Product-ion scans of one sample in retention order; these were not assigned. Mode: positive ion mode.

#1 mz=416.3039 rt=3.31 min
main peaks [20-100%]: 416.301
other peaks [0-20%]: 184.122; 266.139; 275.139; 276.100; 284.132; 355.059; 398.196; 414.207; 414.294

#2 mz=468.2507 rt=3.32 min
main peaks [20-100%]: 285.159; 344.173; 468.249
other peaks [0-20%]: 211.123; 225.139; 269.131; 286.163; 343.167; 345.176; 466.232

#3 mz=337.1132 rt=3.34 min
main peaks [20-100%]: 133.066; 166.084; 188.040; 210.113; 234.141; 249.039; 254.971; 310.664; 322.158; 335.160

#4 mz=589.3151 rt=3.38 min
main peaks [20-100%]: 589.307
other peaks [0-20%]: 144.103; 195.102; 230.107; 242.134; 344.161; 354.178; 408.227; 462.038; 541.253

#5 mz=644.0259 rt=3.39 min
main peaks [20-100%]: 180.101; 374.116; 453.111; 492.100; 552.266; 556.537; 566.641; 597.660; 622.041; 641.336

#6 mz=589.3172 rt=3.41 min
main peaks [20-100%]: 589.311
other peaks [0-20%]: 243.146; 343.167; 360.745; 367.211; 408.936; 421.178; 438.190; 468.274; 498.055

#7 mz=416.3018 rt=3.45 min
main peaks [20-100%]: 294.136; 416.301
other peaks [0-20%]: 121.100; 135.116; 219.090; 234.113; 235.124; 249.140; 250.141; 295.140

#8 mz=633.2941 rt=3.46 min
main peaks [20-100%]: 376.169; 450.203; 465.230; 508.206; 509.216; 510.220; 633.292
other peaks [0-20%]: 299.137; 377.182; 448.187

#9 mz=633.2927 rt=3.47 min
main peaks [20-100%]: 508.207; 509.215; 633.289
other peaks [0-20%]: 377.171; 436.180; 450.207; 465.234; 508.169; 510.212; 631.274

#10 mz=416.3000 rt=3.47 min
main peaks [20-100%]: 294.138; 416.304
other peaks [0-20%]: 85.030; 135.118; 144.104; 220.100; 235.123; 236.129; 249.143; 295.139

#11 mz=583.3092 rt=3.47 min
main peaks [20-100%]: 293.152; 458.224; 581.285; 583.317
other peaks [0-20%]: 133.069; 231.998; 331.163; 430.072; 489.175; 510.164

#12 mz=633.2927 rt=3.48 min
main peaks [20-100%]: 509.211; 633.294
other peaks [0-20%]: 376.163; 450.202; 465.221; 466.223; 491.202; 508.203; 510.217; 631.263

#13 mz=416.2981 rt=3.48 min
main peaks [20-100%]: 294.134; 416.302
other peaks [0-20%]: 109.100; 219.095; 234.117; 235.125; 237.182; 248.126; 249.133; 295.135

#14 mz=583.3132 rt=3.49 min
main peaks [20-100%]: 458.219; 580.365; 583.316
other peaks [0-20%]: 99.988; 109.105; 275.144; 293.144; 384.087; 481.728; 581.283

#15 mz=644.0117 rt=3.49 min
main peaks [20-100%]: 644.018
other peaks [0-20%]: 177.040; 370.814; 376.172; 488.692; 517.997; 550.781; 562.908; 595.328; 611.420

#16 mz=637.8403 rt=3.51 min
main peaks [20-100%]: 229.153; 230.159; 345.139; 466.218; 510.230; 583.308; 634.279; 634.308
other peaks [0-20%]: 86.096; 635.279

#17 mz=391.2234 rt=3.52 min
main peaks [20-100%]: 180.101; 266.139; 389.253
other peaks [0-20%]: 201.026; 228.924; 248.128; 267.142; 303.165; 343.181; 389.208

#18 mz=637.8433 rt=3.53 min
main peaks [20-100%]: 120.079; 229.154; 341.224; 452.231; 583.303; 634.299
other peaks [0-20%]: 285.153; 345.134; 347.165; 550.216

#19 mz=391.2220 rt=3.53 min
main peaks [20-100%]: 180.102; 266.139; 389.254
other peaks [0-20%]: 134.092; 169.844; 248.128; 266.102; 267.138; 268.130; 335.042

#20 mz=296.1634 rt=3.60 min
main peaks [20-100%]: 124.075; 125.082; 296.162
other peaks [0-20%]: 110.058; 126.086; 211.123; 225.143; 266.156; 285.163; 287.162

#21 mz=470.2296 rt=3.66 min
main peaks [20-100%]: 345.145; 470.228
other peaks [0-20%]: 138.054; 166.053; 213.104; 284.119; 344.174; 346.149; 347.152; 468.211

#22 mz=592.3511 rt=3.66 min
main peaks [20-100%]: 343.166; 344.169
other peaks [0-20%]: 164.070; 211.123; 345.171; 466.234; 467.240

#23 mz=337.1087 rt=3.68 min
main peaks [20-100%]: 124.077; 125.084; 126.096; 315.140; 324.142
other peaks [0-20%]: 262.108; 308.703; 319.160; 324.096; 325.143

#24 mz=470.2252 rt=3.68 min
main peaks [20-100%]: 345.145; 346.147; 468.258
other peaks [0-20%]: 195.092; 239.114; 284.153; 340.966; 344.171; 468.217; 468.310

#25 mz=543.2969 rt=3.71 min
main peaks [20-100%]: 156.078; 297.160; 298.169; 404.194; 406.208; 418.215; 419.223; 420.230; 421.234; 543.295

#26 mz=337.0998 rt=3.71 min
main peaks [20-100%]: 125.084; 324.141
other peaks [0-20%]: 124.074; 137.038; 166.986; 245.069; 246.055; 315.147; 326.212; 330.924

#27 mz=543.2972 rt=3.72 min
main peaks [20-100%]: 156.078; 271.142; 297.163; 298.168; 406.211; 419.220; 420.226; 421.235; 510.326; 543.294

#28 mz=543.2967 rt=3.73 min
main peaks [20-100%]: 271.143; 297.160; 298.167; 404.202; 418.209; 419.221; 420.224; 421.240; 543.295
other peaks [0-20%]: 406.218

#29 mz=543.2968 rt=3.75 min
main peaks [20-100%]: 271.144; 297.159; 298.168; 404.196; 405.203; 406.210; 419.222; 420.224; 421.235; 543.299

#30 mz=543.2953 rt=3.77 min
main peaks [20-100%]: 271.146; 297.156; 298.168; 419.220; 420.226; 421.232; 543.296
other peaks [0-20%]: 404.199; 406.207; 418.217

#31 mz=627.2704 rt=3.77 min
main peaks [20-100%]: 180.100; 624.033; 625.033
other peaks [0-20%]: 303.170; 327.129; 343.163; 622.019; 623.039; 624.295; 627.263

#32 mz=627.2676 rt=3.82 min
main peaks [20-100%]: 180.103; 303.166; 624.029
other peaks [0-20%]: 202.082; 310.948; 502.155; 619.285; 623.031; 625.029; 625.321

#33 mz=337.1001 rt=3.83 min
main peaks [20-100%]: 337.104
other peaks [0-20%]: 125.082; 237.035; 262.102; 315.778; 317.128; 324.141; 329.134; 331.219; 335.213

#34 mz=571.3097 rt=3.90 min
main peaks [20-100%]: 571.304
other peaks [0-20%]: 137.139; 142.938; 164.071; 180.102; 181.102; 274.115; 303.172; 551.280; 569.284

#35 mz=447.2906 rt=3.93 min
main peaks [20-100%]: 447.288
other peaks [0-20%]: 99.987; 120.050; 153.050; 273.109; 351.225; 373.087; 375.172; 385.195; 404.128

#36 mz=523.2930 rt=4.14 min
main peaks [20-100%]: 274.134; 396.191; 398.208; 399.215; 523.296
other peaks [0-20%]: 180.104; 205.102; 275.140; 485.379; 521.405

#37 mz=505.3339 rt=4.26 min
main peaks [20-100%]: 505.333
other peaks [0-20%]: 86.096; 259.198; 301.162; 310.138; 323.203; 389.280; 421.761; 481.248; 494.749

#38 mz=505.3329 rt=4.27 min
main peaks [20-100%]: 505.327
other peaks [0-20%]: 91.002; 191.117; 201.164; 296.207; 338.905; 392.147; 421.396; 445.188; 481.237

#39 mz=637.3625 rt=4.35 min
main peaks [20-100%]: 180.103; 222.113; 347.199; 348.203
other peaks [0-20%]: 162.088; 206.112; 301.154; 344.174; 345.178; 512.273

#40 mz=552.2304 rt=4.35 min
main peaks [20-100%]: 395.222; 413.233; 414.243; 431.247; 493.191; 511.204; 529.216; 530.219
other peaks [0-20%]: 475.346; 494.190

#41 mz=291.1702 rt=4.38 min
main peaks [20-100%]: 166.085
other peaks [0-20%]: 124.075; 135.954; 167.092; 216.991; 217.047; 224.106; 239.009; 273.119; 277.226

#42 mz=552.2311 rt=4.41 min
main peaks [20-100%]: 413.241; 493.193; 511.202; 529.216; 530.220
other peaks [0-20%]: 395.221; 414.235; 431.240; 531.213; 552.231

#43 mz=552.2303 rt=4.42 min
main peaks [20-100%]: 413.239; 529.214
other peaks [0-20%]: 164.036; 395.230; 431.245; 465.254; 493.204; 511.201; 530.221; 531.224

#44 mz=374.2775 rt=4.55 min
main peaks [20-100%]: 355.264; 356.267
other peaks [0-20%]: 145.101; 159.117; 213.164; 239.180; 245.154; 254.203; 337.254; 374.278

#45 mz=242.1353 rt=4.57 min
main peaks [20-100%]: 224.127; 233.130; 242.134
other peaks [0-20%]: 81.070; 145.099; 190.092; 205.093; 206.115; 231.141; 233.095

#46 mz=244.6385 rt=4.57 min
main peaks [20-100%]: 224.125; 233.130; 242.136
other peaks [0-20%]: 107.083; 161.077; 170.079; 176.080; 206.115; 215.118; 234.130

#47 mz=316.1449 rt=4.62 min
main peaks [20-100%]: 180.101; 240.055; 258.064; 303.170
other peaks [0-20%]: 124.075; 138.094; 149.054; 196.062; 222.042; 306.158

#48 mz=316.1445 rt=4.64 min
main peaks [20-100%]: 180.102; 240.055; 303.170
other peaks [0-20%]: 120.080; 124.077; 181.104; 222.044; 242.070; 258.064; 316.147

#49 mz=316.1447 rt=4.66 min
main peaks [20-100%]: 180.102; 222.043; 240.053; 303.170
other peaks [0-20%]: 124.076; 181.105; 196.066; 242.071; 258.064; 304.174

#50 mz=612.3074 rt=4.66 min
main peaks [20-100%]: 180.102; 202.084; 303.170; 313.153; 325.153
other peaks [0-20%]: 146.058; 304.174; 314.156; 347.126; 365.138

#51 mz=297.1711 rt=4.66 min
main peaks [20-100%]: 124.074; 125.082; 126.091; 131.073; 154.076; 166.086; 180.102
other peaks [0-20%]: 167.089; 235.132; 271.144

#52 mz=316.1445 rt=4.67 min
main peaks [20-100%]: 180.102; 222.045; 240.055; 303.171
other peaks [0-20%]: 124.073; 138.090; 181.106; 242.072; 258.066; 304.174

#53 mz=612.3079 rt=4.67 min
main peaks [20-100%]: 180.102; 202.084; 303.169; 313.153; 325.152
other peaks [0-20%]: 304.174; 314.155; 347.129; 365.140; 490.231

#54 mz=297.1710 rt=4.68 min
main peaks [20-100%]: 125.084; 126.091; 131.073; 154.076; 166.086; 180.102; 235.131
other peaks [0-20%]: 124.074; 167.088; 179.095

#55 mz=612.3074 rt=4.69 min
main peaks [20-100%]: 180.103; 202.085; 303.172; 313.153; 325.152
other peaks [0-20%]: 146.057; 190.085; 314.156; 365.137; 490.232

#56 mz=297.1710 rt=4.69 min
main peaks [20-100%]: 124.075; 125.084; 126.090; 131.073; 154.076; 166.086; 180.101; 235.131
other peaks [0-20%]: 164.070; 179.094

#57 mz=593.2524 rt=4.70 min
main peaks [20-100%]: 180.102; 303.170
other peaks [0-20%]: 124.076; 164.071; 181.106; 304.174; 343.165; 344.172; 468.249; 469.252

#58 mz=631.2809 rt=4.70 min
main peaks [20-100%]: 180.103; 240.057; 345.147; 347.129; 365.138; 631.282
other peaks [0-20%]: 204.034; 218.045; 303.172; 506.192

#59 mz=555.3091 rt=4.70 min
main peaks [20-100%]: 555.311
other peaks [0-20%]: 85.027; 122.027; 130.048; 145.099; 147.114; 303.173; 333.200; 553.237; 553.293

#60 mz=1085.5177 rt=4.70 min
main peaks [20-100%]: 347.128; 631.283; 632.283; 729.252
other peaks [0-20%]: 329.117; 365.137; 366.139; 506.195; 509.221; 1085.523

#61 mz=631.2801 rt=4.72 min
main peaks [20-100%]: 345.145; 347.126; 365.141; 508.215; 631.281
other peaks [0-20%]: 303.173; 329.113; 341.119; 506.188; 509.162

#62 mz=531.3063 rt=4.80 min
main peaks [20-100%]: 529.281; 531.311
other peaks [0-20%]: 166.081; 179.152; 303.164; 309.204; 313.019; 343.163; 344.170; 462.250

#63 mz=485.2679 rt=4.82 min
main peaks [20-100%]: 162.112; 426.197; 485.271
other peaks [0-20%]: 163.108; 234.156; 324.161; 414.309; 443.311; 471.303; 483.344

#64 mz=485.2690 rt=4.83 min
main peaks [20-100%]: 162.113; 485.268
other peaks [0-20%]: 148.002; 163.114; 165.128; 282.093; 413.307; 426.192; 471.295; 483.270

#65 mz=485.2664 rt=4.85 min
main peaks [20-100%]: 162.112; 485.270
other peaks [0-20%]: 163.116; 164.114; 324.163; 413.307; 424.156; 426.199; 461.464; 483.251

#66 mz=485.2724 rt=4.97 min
main peaks [20-100%]: 162.112; 485.268
other peaks [0-20%]: 163.112; 194.081; 324.164; 417.083; 426.194; 426.977; 427.180; 483.248

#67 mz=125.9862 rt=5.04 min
main peaks [20-100%]: 84.959
other peaks [0-20%]: 102.971; 125.990

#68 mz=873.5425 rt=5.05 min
main peaks [20-100%]: 437.195; 438.192
other peaks [0-20%]: 248.111; 285.120; 301.157; 439.198; 464.203; 487.866; 571.946; 585.303

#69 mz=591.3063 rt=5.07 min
main peaks [20-100%]: 180.102; 303.169; 343.166; 591.314
other peaks [0-20%]: 211.124; 304.172; 344.167; 466.233; 468.246; 493.195

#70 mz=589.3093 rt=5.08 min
main peaks [20-100%]: 180.102; 303.168; 343.166; 344.176
other peaks [0-20%]: 225.144; 299.135; 301.154; 432.228; 466.251; 468.250

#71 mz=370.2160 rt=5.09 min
main peaks [20-100%]: 132.011; 264.178; 310.186; 311.186; 322.176; 326.199; 368.187; 368.287
other peaks [0-20%]: 116.069; 212.077

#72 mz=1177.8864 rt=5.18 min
main peaks [20-100%]: 357.279; 358.283; 785.594
other peaks [0-20%]: 275.201; 339.271; 359.287; 375.290; 376.293; 786.596; 787.598

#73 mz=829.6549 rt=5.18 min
main peaks [20-100%]: 357.278; 358.279; 383.332; 384.336; 401.342; 402.344; 419.350
other peaks [0-20%]: 255.209; 420.359; 437.361

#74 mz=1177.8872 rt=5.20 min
main peaks [20-100%]: 357.280; 358.282; 785.594
other peaks [0-20%]: 275.198; 339.266; 359.283; 375.290; 376.292; 786.597; 787.602

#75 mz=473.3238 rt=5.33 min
main peaks [20-100%]: 269.801; 471.310; 473.321
other peaks [0-20%]: 131.052; 193.016; 281.125; 382.182; 407.755; 426.036; 427.495

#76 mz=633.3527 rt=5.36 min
main peaks [20-100%]: 633.356
other peaks [0-20%]: 85.030; 95.084; 131.081; 144.105; 181.099; 345.148; 383.667; 548.479; 631.305

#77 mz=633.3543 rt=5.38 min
main peaks [20-100%]: 633.363
other peaks [0-20%]: 130.083; 131.085; 180.107; 346.145; 526.225; 552.239; 586.290; 594.263; 631.755

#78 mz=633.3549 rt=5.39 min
main peaks [20-100%]: 633.360
other peaks [0-20%]: 251.134; 274.117; 308.263; 411.249; 456.310; 532.139; 590.898; 631.256; 631.338

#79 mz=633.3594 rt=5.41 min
main peaks [20-100%]: 633.356
other peaks [0-20%]: 85.029; 162.998; 180.104; 345.009; 345.119; 494.267; 523.849; 555.120; 631.356

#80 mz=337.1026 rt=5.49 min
main peaks [20-100%]: 337.103
other peaks [0-20%]: 89.059; 143.995; 252.841; 274.204; 279.131; 310.092; 316.232; 330.176; 335.312

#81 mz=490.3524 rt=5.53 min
main peaks [20-100%]: 490.353
other peaks [0-20%]: 85.027; 93.066; 124.078; 162.110; 379.085; 419.178; 460.203; 461.297; 488.336

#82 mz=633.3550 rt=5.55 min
main peaks [20-100%]: 633.353
other peaks [0-20%]: 85.028; 130.088; 143.084; 180.106; 266.085; 274.116; 322.192; 381.078; 631.418

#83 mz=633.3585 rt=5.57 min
main peaks [20-100%]: 633.358
other peaks [0-20%]: 85.029; 131.082; 160.042; 181.049; 370.233; 433.006; 478.034; 506.201; 557.361

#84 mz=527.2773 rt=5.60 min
main peaks [20-100%]: 142.938; 341.305; 527.275
other peaks [0-20%]: 101.027; 109.101; 160.948; 342.298; 343.167; 421.287; 425.511

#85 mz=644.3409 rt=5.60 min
main peaks [20-100%]: 136.918; 154.932; 172.945; 195.963; 213.968; 539.269; 540.274; 557.280; 558.289; 598.304

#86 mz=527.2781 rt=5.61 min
main peaks [20-100%]: 142.939
other peaks [0-20%]: 88.039; 142.909; 173.026; 175.960; 340.296; 341.295; 341.320; 476.519; 508.324

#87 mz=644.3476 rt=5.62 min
main peaks [20-100%]: 136.920; 172.941; 190.954; 195.963; 213.971; 521.256; 539.270; 540.275; 557.288; 598.312

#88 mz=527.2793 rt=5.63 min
main peaks [20-100%]: 142.937
other peaks [0-20%]: 85.103; 144.936; 160.947; 308.306; 341.293; 341.311; 342.316; 494.156; 520.106

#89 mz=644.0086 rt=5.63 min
main peaks [20-100%]: 136.920; 154.931; 190.957; 539.270; 540.277; 557.282; 558.288; 580.294; 598.310; 644.014

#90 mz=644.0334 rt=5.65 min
main peaks [20-100%]: 154.931; 190.954; 539.270; 540.275; 557.285; 558.290; 598.308
other peaks [0-20%]: 136.922; 172.941; 581.297

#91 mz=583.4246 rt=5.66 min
main peaks [20-100%]: 311.188; 312.196; 329.198; 330.205; 347.212; 583.424
other peaks [0-20%]: 293.178; 343.161; 348.214; 349.225

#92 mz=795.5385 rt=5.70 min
main peaks [20-100%]: 795.548
other peaks [0-20%]: 142.937; 268.300; 329.202; 392.278; 407.322; 433.531; 537.505; 723.063; 792.773

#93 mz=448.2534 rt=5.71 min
main peaks [20-100%]: 448.252
other peaks [0-20%]: 132.012; 134.111; 192.033; 200.074; 208.101; 224.167; 291.175; 301.148; 342.236

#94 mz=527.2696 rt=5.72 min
main peaks [20-100%]: 142.938; 341.306
other peaks [0-20%]: 88.038; 157.107; 174.036; 270.207; 393.747; 398.211; 504.091; 525.348

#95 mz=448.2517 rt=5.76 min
main peaks [20-100%]: 448.256
other peaks [0-20%]: 91.048; 157.983; 165.083; 241.185; 360.220; 388.193; 388.235; 432.359; 446.287

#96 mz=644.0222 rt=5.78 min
main peaks [20-100%]: 136.920; 154.933; 172.942; 213.969; 539.272; 540.275; 557.281; 558.289; 580.289; 598.312

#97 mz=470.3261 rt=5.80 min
main peaks [20-100%]: 470.327
other peaks [0-20%]: 91.052; 131.072; 133.102; 162.115; 299.256; 326.279; 411.253; 467.363; 468.309

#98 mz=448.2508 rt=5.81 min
main peaks [20-100%]: 132.012; 448.252
other peaks [0-20%]: 140.078; 160.043; 171.122; 227.180; 251.130; 388.235; 402.237; 427.328

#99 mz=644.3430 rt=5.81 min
main peaks [20-100%]: 136.922; 154.933; 172.942; 190.953; 213.968; 539.272; 540.271; 557.284; 558.288; 598.308

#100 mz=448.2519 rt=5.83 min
main peaks [20-100%]: 448.255
other peaks [0-20%]: 119.084; 256.853; 388.232; 397.305; 403.259; 404.244; 415.146; 421.172; 446.336

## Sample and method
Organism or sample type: Homo sapiens
Mass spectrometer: impact
Clinical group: healthy
Method: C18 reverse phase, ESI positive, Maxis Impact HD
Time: day 12
Material: feces
Extract: ethanol-water (9:1)
Dataset: Malawi Legume Study
